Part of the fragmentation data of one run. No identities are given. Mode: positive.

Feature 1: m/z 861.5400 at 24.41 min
184.060:5 270.247:3 313.212:4 314.241:3 315.271:2 344.218:3 345.269:2 508.388:11 509.396:12 523.306:3 537.223:5 599.493:21 600.553:28 601.533:100 609.432:2 647.502:5 676.658:4 789.570:3 825.567:6 832.610:4 843.602:55 844.608:4

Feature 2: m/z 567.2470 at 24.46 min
211.137:19 321.956:18 550.147:100

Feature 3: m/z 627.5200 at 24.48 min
171.078:2 173.093:2 185.084:2 199.102:3 201.125:2 203.138:6 204.170:3 213.110:2 269.196:7 270.196:7 271.207:3 313.223:3 314.239:4 339.271:62 340.271:100 341.271:71 343.206:2 344.212:2 369.236:3 370.259:4 394.286:3 609.487:2

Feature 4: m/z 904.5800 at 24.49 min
184.141:5 287.090:22 288.035:15 644.542:11 646.359:6 648.612:6 665.591:8 686.553:9 719.552:5 763.593:10 801.544:5 804.696:6 844.596:15 848.687:11 850.342:6 860.596:6 868.671:33 869.572:5 875.568:6 886.668:100 887.663:31 904.585:75

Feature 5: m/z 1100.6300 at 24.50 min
289.102:13 290.127:9 549.271:14 550.355:25 551.332:9 573.297:4 574.352:10 575.361:4 794.511:6 795.520:6 833.502:14 834.484:47 835.445:100 857.453:4 858.433:19 859.460:40 911.516:5 967.447:4 985.600:15 1065.669:5 1083.032:6 1083.715:13

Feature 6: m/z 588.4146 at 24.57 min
132.039:100 270.246:2 313.178:3 320.104:2 341.329:3 342.386:4 392.242:14 440.229:2 441.350:3 532.302:11 544.452:2 552.332:4 553.408:5 570.394:20 571.346:27 580.116:4

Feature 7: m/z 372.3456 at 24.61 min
129.059:38 270.274:100 283.228:4 316.260:4 354.276:3 356.053:2 372.348:54

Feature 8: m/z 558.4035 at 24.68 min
270.286:18 271.194:10 288.297:8 298.218:13 299.229:16 316.337:7 415.266:6 417.289:63 447.115:6 469.312:35 482.411:7 485.416:29 498.401:9 502.273:35 512.445:13 514.930:10 520.436:9 522.326:35 523.371:10 540.394:100 541.408:52 549.706:18

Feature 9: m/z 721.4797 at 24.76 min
184.033:87 185.071:15 346.321:9 363.306:14 364.284:41 479.382:3 536.555:6 595.398:13 606.603:2 615.485:6 616.206:3 623.569:12 661.414:85 662.451:3 665.410:7 677.566:5 685.537:4 686.621:3 691.791:5 703.457:46 704.469:100 721.471:20

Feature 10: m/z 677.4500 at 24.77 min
184.002:25 185.047:5 536.469:3 579.537:3 603.300:2 617.416:69 618.490:3 621.414:8 631.164:2 641.587:3 642.501:4 647.549:10 659.412:30 660.429:100 661.298:4 665.191:2 668.130:3

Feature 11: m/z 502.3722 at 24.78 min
264.269:3 316.340:3 361.218:21 414.256:2 415.230:5 445.257:2 446.241:18 447.267:36 459.291:4 460.367:7 465.304:4 466.355:5 467.321:9 483.681:2 484.328:17 485.338:100

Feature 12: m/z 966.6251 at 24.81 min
259.123:31 545.358:8 581.375:6 583.439:7 637.467:12 639.398:26 691.283:7 747.540:11 763.430:9 785.560:46 801.548:9 803.527:49 819.468:11 837.454:9 841.545:100 859.643:42 875.599:22 897.600:100 915.636:19 930.557:6 931.620:51 948.641:12

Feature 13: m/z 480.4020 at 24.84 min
195.058:1 226.204:9 233.084:1 234.106:1 237.080:1 259.130:2 260.137:3 270.214:1 281.210:1 288.249:5 298.173:2 308.255:1 326.315:8 339.258:3 424.210:3 437.253:1 462.316:32 463.380:25 480.397:100

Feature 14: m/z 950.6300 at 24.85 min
342.375:4 363.182:5 385.413:4 417.430:5 475.348:4 689.512:4 690.530:14 708.357:3 747.450:3 764.265:3 765.570:7 803.577:3 807.484:4 821.501:5 859.595:3 890.760:10 894.533:4 904.530:3 914.506:7 915.561:15 932.643:37 933.724:100

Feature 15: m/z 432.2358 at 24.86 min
271.327:5 299.369:10 311.273:28 312.341:8 318.964:6 320.887:24 322.903:14 341.225:6 344.006:14 358.228:7 361.306:8 372.359:5 375.204:18 376.213:28 385.324:9 386.269:8 390.293:7 396.238:5 397.272:8 413.336:18 414.302:61 415.238:100

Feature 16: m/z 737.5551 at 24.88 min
183.989:37 185.051:12 263.198:50 265.095:18 301.173:18 303.229:20 319.228:17 455.300:21 475.265:65 550.544:16 552.481:41 583.545:18 601.590:49 639.548:20 681.560:19 701.484:13 702.582:13 707.314:14 719.466:100 720.559:47 728.430:12 729.249:12

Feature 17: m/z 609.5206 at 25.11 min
141.034:14 155.074:18 169.097:17 183.143:8 185.060:6 211.129:6 213.147:5 225.170:34 239.090:6 263.229:20 281.199:100 293.196:17 311.204:9 354.988:14 367.235:14 369.242:17 535.363:5 553.327:30 573.416:18 574.330:6 591.477:32 592.472:19

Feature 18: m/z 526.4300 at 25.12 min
95.105:13 166.934:14 191.014:15 233.179:13 270.280:23 271.281:29 289.234:18 301.240:17 439.891:16 507.422:49 508.426:20 526.435:100

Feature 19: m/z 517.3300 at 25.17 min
404.208:7 405.203:5 459.364:15 460.287:100 461.261:83

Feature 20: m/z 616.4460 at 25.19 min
328.363:32 329.325:29 341.235:17 345.248:9 392.382:8 469.478:10 475.473:9 515.342:21 529.451:12 542.523:9 559.571:11 560.419:21 570.484:12 573.452:9 578.421:11 580.454:27 581.461:21 597.815:30 598.534:100 599.529:53 607.394:64 608.137:28

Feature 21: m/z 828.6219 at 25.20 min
183.977:4 296.211:4 314.235:100 629.543:13 643.493:4 810.505:11 811.520:2

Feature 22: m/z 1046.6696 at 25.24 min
272.306:32 286.295:20 298.338:16 302.287:31 339.359:22 449.179:10 550.593:9 575.689:22 583.382:11 610.358:11 708.726:10 786.606:13 842.471:10 860.558:10 869.764:15 895.622:11 916.658:11 965.763:9 990.461:10 1011.711:36 1028.654:100 1029.460:13

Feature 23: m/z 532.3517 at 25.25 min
268.226:2 270.313:3 291.247:3 391.384:6 411.349:6 413.277:2 418.171:5 419.242:2 420.266:5 458.212:3 473.350:2 474.267:18 475.279:26 476.266:100 477.280:6 486.449:6 497.299:6 513.531:6 514.371:24 515.333:21 523.624:3 532.353:19

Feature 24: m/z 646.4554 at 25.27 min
132.057:71 184.016:16 405.298:7 419.392:6 424.261:14 437.465:11 475.367:6 483.396:6 505.327:7 515.341:7 548.529:7 566.232:9 573.248:14 586.482:8 590.344:55 591.418:9 610.564:13 611.447:20 627.639:17 628.505:100 629.416:51 637.349:12

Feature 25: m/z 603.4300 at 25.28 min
163.161:25 175.103:13 239.146:21 240.242:22 265.199:60 271.205:16 272.195:20 289.204:21 290.264:18 313.273:40 314.249:42 315.275:20 321.311:21 341.310:13 345.243:59 346.261:100 347.355:21 528.539:17 529.499:24 547.358:17 585.468:32 586.473:17

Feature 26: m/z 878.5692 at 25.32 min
183.968:24 510.460:8 550.381:6 554.580:6 568.374:92 569.355:5 570.276:7 578.275:4 618.673:4 640.440:6 693.429:11 734.571:6 748.509:4 749.391:4 822.601:5 831.673:5 836.334:5 842.729:20 843.670:6 844.627:6 860.535:100 861.386:15

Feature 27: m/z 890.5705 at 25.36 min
259.159:4 283.109:4 286.774:4 548.567:8 555.306:5 565.282:4 566.672:5 609.562:5 629.595:3 630.603:10 631.512:11 649.381:4 705.522:11 799.582:4 817.508:4 834.511:9 836.485:3 854.619:11 855.514:9 861.583:5 872.618:100 873.539:13

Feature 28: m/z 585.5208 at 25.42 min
131.019:7 157.031:7 171.054:9 185.070:9 187.075:6 201.079:7 203.104:27 213.090:6 225.160:11 241.133:6 263.224:7 269.165:100 271.177:15 281.195:27 287.168:20 297.089:13 298.181:20 299.254:23 343.233:8 353.260:12 529.255:13 567.398:12

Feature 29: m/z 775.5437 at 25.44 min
103.931:2 116.951:2 140.958:2 167.088:2 175.958:2 184.073:100 185.077:11 195.138:13 213.148:2 240.770:3 281.175:8 316.849:2 328.664:3 339.288:12 459.169:2 490.550:2 514.949:2

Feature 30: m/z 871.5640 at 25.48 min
135.117:6 170.983:6 178.912:5 184.072:100 185.074:9 205.187:6 227.287:6 233.153:15 237.955:7 246.100:7 261.036:9 265.011:8 283.017:84 312.014:6 313.252:11 376.331:6 403.030:6 419.259:14 678.647:7 716.168:7 810.491:6

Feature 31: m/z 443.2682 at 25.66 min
270.278:2 275.082:5 298.309:8 331.144:36 386.196:3 387.206:100 443.268:94

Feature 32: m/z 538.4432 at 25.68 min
270.242:10 288.243:4 289.255:4 295.143:3 356.295:3 482.292:3 519.560:2 520.457:78 521.420:25 538.450:100

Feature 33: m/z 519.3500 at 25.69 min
331.145:11 332.148:22 333.151:12 387.207:31 388.210:100 389.213:90 405.217:9 406.220:36 407.223:33 419.234:4 443.269:9 444.272:50 445.276:66 461.279:5 462.283:38 463.287:60 483.380:2 500.331:3 501.337:3 519.352:26

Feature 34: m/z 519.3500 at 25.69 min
388.245:3 406.255:4 443.328:2 444.312:13 445.312:3 461.424:16 462.315:100 463.217:22 500.336:8

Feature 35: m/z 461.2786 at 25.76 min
331.105:3 387.191:26 405.191:100 405.795:4 425.253:4 443.255:21

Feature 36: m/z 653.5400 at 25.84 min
145.050:13 157.071:13 159.068:13 169.074:15 171.070:16 173.091:14 183.072:13 185.094:15 187.090:12 199.103:11 201.129:17 211.113:13 213.123:14 265.203:19 267.214:13 339.276:22 341.286:90 342.288:100 343.277:19 367.254:15 368.253:21 371.290:25

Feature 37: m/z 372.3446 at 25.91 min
129.038:52 270.270:100 298.284:2 316.230:4 354.260:2 356.056:2

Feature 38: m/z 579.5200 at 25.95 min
135.098:2 137.035:2 151.062:2 237.110:2 238.233:3 239.179:9 240.170:10 241.194:4 247.177:3 248.189:4 265.198:15 266.194:22 267.191:11 270.240:7 321.318:2 322.261:5 323.249:3 505.488:5 523.390:3 561.422:6 562.426:3 579.520:100

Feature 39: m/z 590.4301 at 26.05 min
149.075:4 252.123:3 266.311:4 270.327:4 288.311:6 303.149:22 313.289:8 314.317:11 327.303:5 328.319:9 419.221:9 420.228:17 475.279:19 476.364:54 529.035:3 530.441:8 534.425:11 535.403:6 544.493:7 555.439:7 572.448:35 573.404:100

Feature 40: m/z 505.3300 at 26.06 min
392.192:4 393.210:5 405.244:2 447.328:3 448.289:36 449.272:100 461.310:3 469.277:11

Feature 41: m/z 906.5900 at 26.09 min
273.290:5 286.191:5 291.212:4 485.247:4 536.436:4 555.388:4 646.625:15 710.662:8 721.670:11 763.564:5 765.678:4 833.762:4 846.750:14 847.547:5 860.701:6 870.760:12 871.818:5 874.634:6 876.784:8 877.756:6 888.613:100 889.699:48

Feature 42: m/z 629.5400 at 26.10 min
203.131:4 204.123:3 269.187:5 270.177:6 271.163:2 341.287:66 342.281:100 343.273:44 344.241:3 396.269:2 594.207:2 612.309:2

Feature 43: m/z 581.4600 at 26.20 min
237.111:2 270.278:42 271.281:40 281.137:2 337.199:2 338.202:2 371.044:2 469.248:1 525.311:2 563.447:6 581.458:100

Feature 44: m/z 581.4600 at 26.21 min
270.251:100 271.246:82 272.199:2 337.170:6 338.255:6 354.321:2 371.017:8 525.302:20 562.494:7 563.472:43 564.459:3

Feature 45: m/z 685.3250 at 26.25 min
430.164:3 550.440:5 551.442:22 622.217:7 629.386:3 650.388:3 655.523:3 667.404:16 668.361:100 669.096:4

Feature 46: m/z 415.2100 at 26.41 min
91.016:3 119.016:100 126.956:8 133.005:5 247.008:3 257.162:2 259.052:3 277.042:8 279.053:4 295.051:29 299.161:15 313.256:4 359.218:13 397.233:6

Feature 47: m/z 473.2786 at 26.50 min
185.153:2 211.051:9 298.308:2 305.092:20 327.228:5 361.155:76 373.269:7 417.216:100 427.316:17 435.279:3 473.281:4

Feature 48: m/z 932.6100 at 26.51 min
286.924:75 287.852:18 603.498:13 627.584:54 635.420:10 667.456:15 672.708:20 673.527:26 674.701:10 712.522:9 729.571:10 747.441:22 803.470:12 876.522:16 888.462:18 896.667:15 897.703:14 903.598:21 904.776:10 914.630:100 915.543:28 929.535:14

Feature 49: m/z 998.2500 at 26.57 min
339.968:10 340.978:2 341.983:7 622.227:61 623.210:29 624.226:100 640.158:8 641.278:4 642.230:14 979.999:2 981.241:17

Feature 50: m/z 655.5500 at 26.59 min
145.046:32 157.028:28 159.049:34 171.050:39 173.078:27 185.075:36 199.095:33 201.092:35 213.099:39 214.101:24 267.214:37 268.207:30 313.209:26 314.215:30 341.272:87 342.276:96 369.251:68 370.248:100 371.262:25 521.382:33 599.347:30 637.569:29

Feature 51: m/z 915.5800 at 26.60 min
341.294:2 342.410:3 369.287:10 370.340:11 371.273:7 653.547:18 654.598:20 655.568:100 673.692:2 859.564:3 886.635:3 897.593:29 898.497:3

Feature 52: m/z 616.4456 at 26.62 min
257.228:6 271.251:5 327.253:51 328.271:31 339.284:8 341.279:100 342.279:57 345.242:14 346.272:6 460.347:7 529.340:8 541.544:6 542.466:7 559.507:5 560.344:15 570.437:7 580.354:7 581.385:13 598.368:71 599.386:52 607.424:14 608.086:9

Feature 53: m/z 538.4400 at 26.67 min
104.107:15 105.110:3 124.999:1 181.025:3 182.029:1 184.073:5 185.076:1 240.099:4 241.102:1 270.278:30 288.289:8 295.190:7 338.232:3 356.242:5 411.297:1 412.304:1 520.435:21 538.447:100

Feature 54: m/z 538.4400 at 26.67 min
180.990:2 240.078:3 270.258:66 271.181:3 283.264:3 288.287:15 295.172:11 356.246:6 519.361:2 520.456:100 521.418:19

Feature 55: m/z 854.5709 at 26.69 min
183.991:27 259.161:23 526.297:9 544.330:100 545.341:4 577.539:2 579.484:3 627.565:4 628.506:4 655.567:17 669.454:5 713.565:3 794.570:7 799.442:5 818.567:5 819.540:6 835.632:6 836.543:43 837.547:13

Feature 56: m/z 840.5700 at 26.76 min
183.976:11 622.378:7 627.624:4 629.536:7 653.559:9 654.592:8 655.574:100 662.537:3 804.517:7 822.560:44 823.617:6

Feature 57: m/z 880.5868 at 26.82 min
184.069:31 544.534:17 552.370:12 570.482:60 572.343:21 577.570:12 599.571:14 605.586:11 621.602:32 625.447:17 651.641:9 680.064:9 681.718:14 695.498:11 782.675:10 793.623:52 802.610:9 807.577:11 844.846:10 858.323:9 862.541:100 863.393:17

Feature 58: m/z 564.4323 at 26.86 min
184.052:7 219.167:4 265.221:3 270.241:100 277.299:2 304.291:5 305.186:4 307.278:2 308.269:3 321.184:22 332.370:3 363.406:2 392.322:3 421.131:3 423.464:2 487.311:5 505.326:3 508.345:8 528.448:2 529.434:3 546.429:84 547.352:11

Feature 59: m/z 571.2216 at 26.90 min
197.126:18 339.965:10 515.319:6 552.617:4 554.106:100 563.005:2

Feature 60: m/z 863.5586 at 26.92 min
184.067:5 510.356:36 511.377:44 539.279:8 579.436:3 583.371:2 603.539:28 611.382:4 648.443:6 649.453:13 651.565:3 652.616:27 677.512:7 678.565:99 803.622:3 809.688:2 819.646:12 827.555:9 828.550:2 834.631:5 845.614:100 846.586:9

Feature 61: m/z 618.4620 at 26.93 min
135.116:10 247.166:16 261.252:16 265.180:73 266.172:24 279.200:75 280.215:18 321.244:18 335.251:30 336.299:12 341.279:22 342.241:30 343.263:26 363.191:17 489.381:12 531.336:45 543.481:26 544.576:19 562.427:11 583.367:12 600.373:100 601.359:43

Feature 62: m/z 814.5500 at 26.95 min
183.999:2 603.564:4 627.576:11 628.606:17 629.550:100 630.178:4 796.565:5

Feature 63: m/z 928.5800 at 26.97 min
299.067:9 612.484:6 636.540:10 652.575:9 653.697:15 667.590:11 668.509:42 715.569:7 763.567:7 816.490:6 837.787:5 840.047:5 853.757:13 855.556:5 868.686:7 869.657:5 872.613:15 884.715:9 892.770:14 893.658:17 910.735:100 912.033:9

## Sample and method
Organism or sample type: Homo sapiens
Instrument: LTQ Orbitrap Velos
Preparation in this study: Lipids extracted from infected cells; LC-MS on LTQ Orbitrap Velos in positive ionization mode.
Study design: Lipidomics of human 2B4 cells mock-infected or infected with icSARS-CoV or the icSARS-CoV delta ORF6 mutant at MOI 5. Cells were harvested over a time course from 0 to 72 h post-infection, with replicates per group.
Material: cells
Dose: MOI 5
Strain: 2B4
Method: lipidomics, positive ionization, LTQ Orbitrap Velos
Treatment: mock infection
Time: 60 h post-infection
Title: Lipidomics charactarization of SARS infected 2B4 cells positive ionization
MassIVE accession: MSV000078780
